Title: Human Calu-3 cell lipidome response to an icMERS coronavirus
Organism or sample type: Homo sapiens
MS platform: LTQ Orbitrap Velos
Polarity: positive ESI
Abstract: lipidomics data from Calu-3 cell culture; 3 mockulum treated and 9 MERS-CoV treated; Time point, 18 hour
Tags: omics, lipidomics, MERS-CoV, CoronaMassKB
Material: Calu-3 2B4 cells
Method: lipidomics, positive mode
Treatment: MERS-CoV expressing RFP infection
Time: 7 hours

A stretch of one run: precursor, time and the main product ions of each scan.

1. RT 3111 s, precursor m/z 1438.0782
strong (>30%): 706.6091 707.6038 732.6226 733.6029
medium (5-30%): 720.6190 746.6201 747.6066 889.6399 915.6722
weak (<5%): 721.6158 1379.0132 1380.0433

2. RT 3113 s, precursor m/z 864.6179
strong (>30%): 540.6064 653.7164 679.6708 806.6714
medium (5-30%): 651.7787 702.4896 754.5880 805.6414 846.8395
weak (<5%): 723.0308 763.5034 807.4277 847.9888

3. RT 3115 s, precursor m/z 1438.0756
strong (>30%): 706.6050 732.6519
medium (5-30%): 720.6341 746.6747 889.6578 915.6465 1379.1045

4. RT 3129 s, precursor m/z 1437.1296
strong (>30%): 705.6293 732.6062 915.6211
medium (5-30%): 746.6125
weak (<5%): 719.6290 916.6421

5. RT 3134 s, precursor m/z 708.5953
strong (>30%): 184.0730 185.0766
medium (5-30%): 186.0774

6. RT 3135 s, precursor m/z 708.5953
strong (>30%): 183.9634 184.9648
medium (5-30%): 185.9397
weak (<5%): 690.6893

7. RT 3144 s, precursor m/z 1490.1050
strong (>30%): 732.6188 758.6240
medium (5-30%): 746.6411 772.6501 915.6520 941.6483 1431.1052

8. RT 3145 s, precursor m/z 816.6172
strong (>30%): 631.6256 757.4887 758.6343
medium (5-30%): 184.0753 629.6808 630.6617 633.5405 675.5922 718.5256 798.7949 799.6698

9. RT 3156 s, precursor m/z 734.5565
strong (>30%): 183.9925
medium (5-30%): 184.9574 185.9661

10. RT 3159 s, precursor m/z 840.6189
strong (>30%): 184.0730 655.5544
medium (5-30%): 101.9001 132.9445 146.9821 169.8491 207.9966 304.1814 314.8087 341.3024 342.3135 629.5596 657.3871 790.5546

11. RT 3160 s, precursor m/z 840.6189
strong (>30%): 655.5857 782.5944
medium (5-30%): 629.5830 653.5926 654.5999 755.5637
weak (<5%): 780.6207 781.5493 822.6363

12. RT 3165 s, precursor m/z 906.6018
strong (>30%): 526.4330 650.3650 846.6116
medium (5-30%): 308.0692 429.2189 478.4308 479.4961 527.4913 528.4606 602.4474 845.9130 847.6514 888.5002 889.4597

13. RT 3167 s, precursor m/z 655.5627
strong (>30%): 341.2908 371.2870 655.5691
medium (5-30%): 144.9891 171.0037 185.0110 201.1263 203.0919 215.0836 267.2604 297.2324 315.2586 353.3086 581.6262

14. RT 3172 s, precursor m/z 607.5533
strong (>30%): 265.2494 266.2452 267.2384 268.2226 322.2948
medium (5-30%): 137.0327 151.0434 247.1855 248.2132 249.2003 321.2926 323.3951 532.5926 533.5699

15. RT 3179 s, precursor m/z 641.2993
strong (>30%): 267.2059 340.0029 624.1443
medium (5-30%): 249.1840
weak (<5%): 622.3445

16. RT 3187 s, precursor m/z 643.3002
strong (>30%): 267.2265 626.2220
medium (5-30%): 268.2879 269.2545 339.9618 341.0586 342.0785 624.8666
weak (<5%): 249.2885

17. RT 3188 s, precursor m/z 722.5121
strong (>30%): 359.3360 364.3206
medium (5-30%): 184.0635 185.0635 597.6260 598.5915 704.6193

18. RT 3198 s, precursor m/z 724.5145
strong (>30%): 360.2869 364.2947 365.2772 366.2708
medium (5-30%): 359.2669 361.2742 705.6014 706.5703
weak (<5%): 183.9995 599.5295

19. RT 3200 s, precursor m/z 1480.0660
strong (>30%): 720.6179 721.6210 722.5974 758.6130 759.5712 760.5817
medium (5-30%): 734.7079 735.6895 736.7135 772.7520 773.6093 774.6746 943.8127 1420.9557

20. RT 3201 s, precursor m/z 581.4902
strong (>30%): 95.0852 109.1009 121.1011 279.2679 581.4957
medium (5-30%): 91.0539 93.0695 97.0643 97.1008 105.0693 107.0852 123.1165 131.0855 135.1167

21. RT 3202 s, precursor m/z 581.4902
strong (>30%): 279.2595 563.6085
medium (5-30%): 199.0760 261.3076 265.2419 267.2222 277.2975 283.2671 489.5251 523.5204 525.2220 545.6688 562.8474 564.6519

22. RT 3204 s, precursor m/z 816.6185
strong (>30%): 605.6529 631.6717 757.6340 758.6580
medium (5-30%): 184.0060 603.6523 617.7042 629.7084 630.7380 675.6416 718.6740 756.7314 798.6743 799.6931

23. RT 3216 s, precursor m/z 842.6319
strong (>30%): 184.0305 657.7191 784.6923
medium (5-30%): 629.7740 655.7640 656.7395 782.6813 783.6118 824.6717
weak (<5%): 341.3638 560.3508 628.7025 631.6990

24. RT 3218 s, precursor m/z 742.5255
strong (>30%): 184.0732 601.5092
medium (5-30%): 146.9818 313.2734 314.2771 315.2798 537.4866 559.4689
weak (<5%): 600.5051

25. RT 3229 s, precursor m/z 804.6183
strong (>30%): 184.0731 621.4840
medium (5-30%): 146.9816 599.5007 605.5494 745.4767
weak (<5%): 649.5172

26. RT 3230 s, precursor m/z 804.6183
strong (>30%): 605.6248 745.5960 746.6643
medium (5-30%): 184.0242 621.5558 649.6107 744.6818
weak (<5%): 761.5380

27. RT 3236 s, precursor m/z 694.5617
strong (>30%): 184.0732
medium (5-30%): 185.0768 186.0776

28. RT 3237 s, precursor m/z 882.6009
strong (>30%): 184.0731 255.2310 283.2628 502.3282 795.4904
medium (5-30%): 227.2014 256.2350 257.2385 284.2658 285.2683 308.0029 478.3316 504.3391 803.5867

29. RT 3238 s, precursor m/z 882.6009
strong (>30%): 795.5605 796.5885 822.6284 823.6482
medium (5-30%): 255.1885 502.3655 504.4409 600.2626 602.4643 626.2722 683.7271 824.7198 864.7599 865.8211

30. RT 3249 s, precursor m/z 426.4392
strong (>30%): 408.5002 409.3736
medium (5-30%): 127.9709 170.1936 198.1661 259.2667 296.3545 297.3065 324.3281 338.6542 365.3037 366.2967 410.2955 417.1766

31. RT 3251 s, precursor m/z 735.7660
strong (>30%): 184.0730 368.3882
medium (5-30%): 185.0766
weak (<5%): 186.0771

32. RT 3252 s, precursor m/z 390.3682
strong (>30%): 292.2994 390.3703
weak (<5%): 330.9615

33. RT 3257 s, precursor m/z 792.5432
strong (>30%): 651.5845
medium (5-30%): 184.0012 607.6225
weak (<5%): 606.6459

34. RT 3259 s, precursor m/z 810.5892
strong (>30%): 184.0188
medium (5-30%): 184.9824 750.5859 751.6026

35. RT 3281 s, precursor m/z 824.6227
strong (>30%): 625.6326 639.6417 766.6943
medium (5-30%): 183.9948 185.1264 464.3836 638.7529 641.5468 723.5792 726.5867 742.6892 765.6070 806.7247 807.7269

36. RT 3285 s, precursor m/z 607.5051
strong (>30%): 279.2320
medium (5-30%): 265.2000 266.1932 267.2739 309.2013 551.3519 589.5925
weak (<5%): 135.0102 261.2801 277.2058

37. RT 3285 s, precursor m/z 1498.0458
strong (>30%): 732.5906 766.6353 767.6501 949.6173 950.7118
medium (5-30%): 364.2553 731.7485 740.6508 746.6902 748.6746 749.5312 750.6070 780.5968 915.7727

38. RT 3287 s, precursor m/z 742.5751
strong (>30%): 183.9908 601.5502 682.5391
medium (5-30%): 683.5145
weak (<5%): 502.3519 681.5952

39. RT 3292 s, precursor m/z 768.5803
strong (>30%): 183.9745
medium (5-30%): 184.9762 527.3729 627.5763 708.5443 709.5269
weak (<5%): 186.0583 526.4382

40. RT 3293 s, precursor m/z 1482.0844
strong (>30%): 716.7173 734.7297 735.7313 736.7110 746.7283 747.6736 766.7036
medium (5-30%): 730.5837 740.5321 748.7346 764.7054 780.8259 792.7281 1423.2688

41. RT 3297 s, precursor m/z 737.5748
strong (>30%): 184.0730 185.0767
medium (5-30%): 186.0774
weak (<5%): 124.9996 187.0807

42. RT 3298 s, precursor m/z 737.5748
strong (>30%): 184.0041 185.0097
medium (5-30%): 186.0011
weak (<5%): 186.9905

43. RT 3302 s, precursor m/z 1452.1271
strong (>30%): 718.6492 734.6174
medium (5-30%): 717.8317 732.6555 748.6366 917.6219
weak (<5%): 716.6642 735.6323 901.7382 1393.1945

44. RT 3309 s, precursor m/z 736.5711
strong (>30%): 184.0731
medium (5-30%): 185.0767 186.0775

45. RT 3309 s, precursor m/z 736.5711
strong (>30%): 183.9737
medium (5-30%): 184.9863 186.0422

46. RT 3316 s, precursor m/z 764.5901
strong (>30%): 184.0731 185.0768 186.0775
medium (5-30%): 187.0808
weak (<5%): 124.9997

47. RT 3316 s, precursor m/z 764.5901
strong (>30%): 184.0163 185.0241 186.0331
medium (5-30%): 187.0358 705.5872

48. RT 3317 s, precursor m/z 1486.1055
strong (>30%): 718.7216 742.6187 744.6536 768.6282 782.7036
medium (5-30%): 542.5494 573.6606 692.6454 723.5453 726.6829 845.8573 951.8165 1385.9138 1427.2261

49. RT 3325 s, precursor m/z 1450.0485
strong (>30%): 364.2949 724.5410 725.5889 726.5894
medium (5-30%): 361.2582 362.3136 365.3073 583.5947 584.6626 707.6619 946.7809 947.8547 948.8414
weak (<5%): 585.6307

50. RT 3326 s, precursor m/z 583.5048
strong (>30%): 279.2141
medium (5-30%): 203.1276 261.2438 267.1727 269.1590 277.2821 285.2346 287.2227 425.4192 491.5396 509.5984 565.5266
weak (<5%): 271.2640 547.5027

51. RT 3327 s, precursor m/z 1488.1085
strong (>30%): 728.7106 744.8905 782.6166
medium (5-30%): 308.1303 669.6440 758.8772 760.8704 770.7725 783.8159 885.8096 927.9330 1204.8425 1427.1838 1470.2200

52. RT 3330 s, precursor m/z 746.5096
strong (>30%): 703.5746
medium (5-30%): 184.0251 386.3098 605.6092 623.6136
weak (<5%): 185.0151 481.3312

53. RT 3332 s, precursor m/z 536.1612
strong (>30%): 149.0450 281.0513 299.0617 415.0373
medium (5-30%): 147.0659 221.0847 223.0640 282.0518 300.0623 326.9661 341.0181 344.9766 359.0290 416.0378

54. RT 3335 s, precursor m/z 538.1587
strong (>30%): 504.5836 505.2382 520.4296 521.1534
medium (5-30%): 281.2563 282.1972 283.1384 299.2266
weak (<5%): 300.1895 301.1435 503.7444

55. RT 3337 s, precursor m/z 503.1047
strong (>30%): 147.0655 149.0447 281.0508 299.0612 326.9653 344.9758 415.0363
medium (5-30%): 167.0553 221.0841 239.0948 341.0174 359.0283

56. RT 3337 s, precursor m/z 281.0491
strong (>30%): 263.2335 264.2949
medium (5-30%): 246.3114
weak (<5%): 128.0394 142.1458 149.0924 179.1883

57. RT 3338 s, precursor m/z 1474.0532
strong (>30%): 364.2935 724.6621 750.5198
medium (5-30%): 387.3264 583.5944 609.4585 706.6985 720.6904 732.8060 745.0219 770.6925 782.6401 946.7632 973.0261

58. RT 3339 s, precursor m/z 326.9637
strong (>30%): 251.0812 267.0120
medium (5-30%): 125.0532 162.0918 177.0333 245.3094 249.1392 250.2278 253.2712 265.8024 271.2019 309.3135 310.3396 318.0897

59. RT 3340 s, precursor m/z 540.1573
strong (>30%): 149.0446 151.0414 281.0509 283.0482 284.0482 285.0452 301.0586 419.0320
medium (5-30%): 147.0654 282.0511 302.0590 303.0560 417.0338 418.0341

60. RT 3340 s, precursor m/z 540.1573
strong (>30%): 507.1961 523.1498
medium (5-30%): 283.0741 285.0823
weak (<5%): 281.0639 282.0862 284.0586 506.1413 523.8111

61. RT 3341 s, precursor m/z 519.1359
strong (>30%): 149.0447 281.0508 299.0612
medium (5-30%): 147.0654 167.0554 221.0836 223.0634 326.9649 341.0178 344.9755 359.0279 415.0350
weak (<5%): 207.0317 225.0423

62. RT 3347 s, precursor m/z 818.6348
strong (>30%): 183.9697 759.5927 760.6202
medium (5-30%): 504.3614 552.3908 605.5698 633.6033 677.5522 758.5272
weak (<5%): 505.4087 632.6196 635.6414 800.7820 818.6287

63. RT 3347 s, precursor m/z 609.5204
strong (>30%): 279.2218 305.2428 591.5571
medium (5-30%): 201.0831 261.1720 269.1675 277.1451 285.2628 287.2944 311.2198 517.5034 535.5976
weak (<5%): 267.2020 573.6459

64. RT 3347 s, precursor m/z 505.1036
strong (>30%): 147.0654 149.0447 151.0414 281.0504 282.0518 283.0479 299.0608 301.0588 328.9627 346.9734 417.0338
medium (5-30%): 221.0841 300.0612 343.0145

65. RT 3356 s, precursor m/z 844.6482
strong (>30%): 785.6269 786.7380
medium (5-30%): 659.6699 784.7853 826.7428
weak (<5%): 184.0497 631.5754 661.7162

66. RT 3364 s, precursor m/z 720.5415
strong (>30%): 184.0729
medium (5-30%): 185.0766 186.0776 579.5229

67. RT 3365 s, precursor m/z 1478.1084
strong (>30%): 718.6185 760.6346
medium (5-30%): 692.5880 717.7441 732.7144 734.6479 744.8514 774.6849 786.7042 787.7036 943.7919 969.5847 1419.1757
weak (<5%): 745.8148

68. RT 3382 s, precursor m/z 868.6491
strong (>30%): 683.7551 809.6674 810.6934
medium (5-30%): 655.7363 685.6525 781.6840 783.7051 808.7034 850.6079
weak (<5%): 464.4662 484.5265 586.3629 661.6644 669.6658

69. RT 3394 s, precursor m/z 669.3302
strong (>30%): 295.2248 340.0696 652.2293
medium (5-30%): 277.2684
weak (<5%): 650.6130

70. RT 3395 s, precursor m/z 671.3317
strong (>30%): 295.2684 296.2361 297.2860 654.3504
medium (5-30%): 277.3369 340.0677 341.0163 342.0164 653.5087
weak (<5%): 278.2386 279.3403 652.2729

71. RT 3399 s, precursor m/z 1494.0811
strong (>30%): 603.5962 627.6554 734.6801 744.6086 750.5380 760.6750 768.6118
medium (5-30%): 609.6892 726.6182 732.8239 733.7991 748.7640 774.6445 1494.0759

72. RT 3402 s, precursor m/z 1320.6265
strong (>30%): 553.2341 771.3926 778.8774 808.6650 898.6762 959.5333 1021.0583 1029.7961 1220.6323 1259.8816 1264.2948 1302.1300 1303.1079
medium (5-30%): 827.5550

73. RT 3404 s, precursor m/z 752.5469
strong (>30%): 364.2990 365.2958 390.3159 392.3423 393.3312 394.3101 611.6074 734.6259
medium (5-30%): 360.3034 361.2820 363.3182 366.2882 388.3403 389.3603

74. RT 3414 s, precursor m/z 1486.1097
strong (>30%): 718.5493 768.6710
medium (5-30%): 577.6809 627.6194 732.6807 742.6363 768.0286 782.6833
weak (<5%): 766.9957

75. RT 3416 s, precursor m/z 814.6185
strong (>30%): 183.9873
medium (5-30%): 184.9818 755.6177 814.6203
weak (<5%): 185.9668 629.6286 673.6856 771.5486

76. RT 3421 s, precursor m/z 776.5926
strong (>30%): 184.0415 387.3357 390.3511
medium (5-30%): 185.0396 186.0235 418.3801 758.6604
weak (<5%): 416.3632 591.6748 733.6894

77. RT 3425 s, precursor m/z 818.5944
strong (>30%): 184.0249 759.6686
medium (5-30%): 550.4316 633.7466 676.6784 677.6659 758.7258 774.6545 775.6008
weak (<5%): 508.4679 635.7376

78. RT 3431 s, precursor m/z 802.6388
strong (>30%): 184.0056 390.2872
medium (5-30%): 185.0156 387.3165 413.3204 416.3016 442.3376 464.3795 603.6133 617.6226 743.6138 744.6301 784.5632 802.6272

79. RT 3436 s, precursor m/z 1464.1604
strong (>30%): 720.7170 744.6882
medium (5-30%): 718.6992 719.8800 734.7386 745.7078 746.7352 758.7131 927.7537 1405.1766
weak (<5%): 903.7615

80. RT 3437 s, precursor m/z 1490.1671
strong (>30%): 744.7088 745.6887 746.6586
medium (5-30%): 758.7118 759.7108 760.7046 770.7089 927.7972 928.7552 929.8118 1431.0447
weak (<5%): 720.6954

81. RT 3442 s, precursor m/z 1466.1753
strong (>30%): 720.7119 721.6693 722.6564 745.7214 746.7067
medium (5-30%): 734.6713 735.6792 744.6836 747.7233 759.7448 760.7263 928.7329 929.7362 1407.1967

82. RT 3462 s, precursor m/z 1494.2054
strong (>30%): 746.7726 747.7261 748.7023
medium (5-30%): 760.7123 761.7253 762.7441 930.7830 931.7896 1435.2635
weak (<5%): 929.7958

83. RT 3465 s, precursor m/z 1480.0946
strong (>30%): 720.7088 734.7532 746.6651 747.7528 748.7010 760.7007 777.5664 778.6945
medium (5-30%): 703.7639 732.6919 733.7051 776.6884 917.6178 1421.0602

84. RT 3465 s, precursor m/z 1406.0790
strong (>30%): 364.2438 702.5940 703.6088 704.6061
medium (5-30%): 339.2559 340.2867 365.2455 561.5524 562.5803 563.5988 685.6385 924.9192 925.8518 926.8306

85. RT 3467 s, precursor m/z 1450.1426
strong (>30%): 746.6804 747.6653 748.6455

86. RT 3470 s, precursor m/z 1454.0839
strong (>30%): 184.0731 339.2889 389.3048
medium (5-30%): 185.0768 276.9358 279.2673 361.2726 364.2606 719.4950 872.1282 1352.6100
weak (<5%): 260.9612 300.1295 758.2565

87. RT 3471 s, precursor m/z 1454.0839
strong (>30%): 752.5472
medium (5-30%): 364.2422 389.3993 392.3129 561.6143 611.6327 702.5779 924.8778 974.7821
weak (<5%): 339.3304 390.3820 734.5617 750.8737 952.8514

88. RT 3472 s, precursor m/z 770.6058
strong (>30%): 184.0890 629.6689 710.6696
medium (5-30%): 709.8986 711.6335
weak (<5%): 504.4744

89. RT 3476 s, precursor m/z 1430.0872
strong (>30%): 339.2889
medium (5-30%): 364.2595 390.2774
weak (<5%): 109.1006 121.1014 135.1168 265.2520

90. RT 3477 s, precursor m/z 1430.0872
strong (>30%): 390.2920 702.6021 728.5813 950.9104
medium (5-30%): 339.3109 364.2973 561.6056 587.6309 950.2980
weak (<5%): 462.3557 684.6368 710.6854

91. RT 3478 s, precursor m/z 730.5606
strong (>30%): 184.0730 339.2889 340.2923 341.2949
medium (5-30%): 390.2770 391.2789 392.2809 730.5709
weak (<5%): 292.2987 293.3019
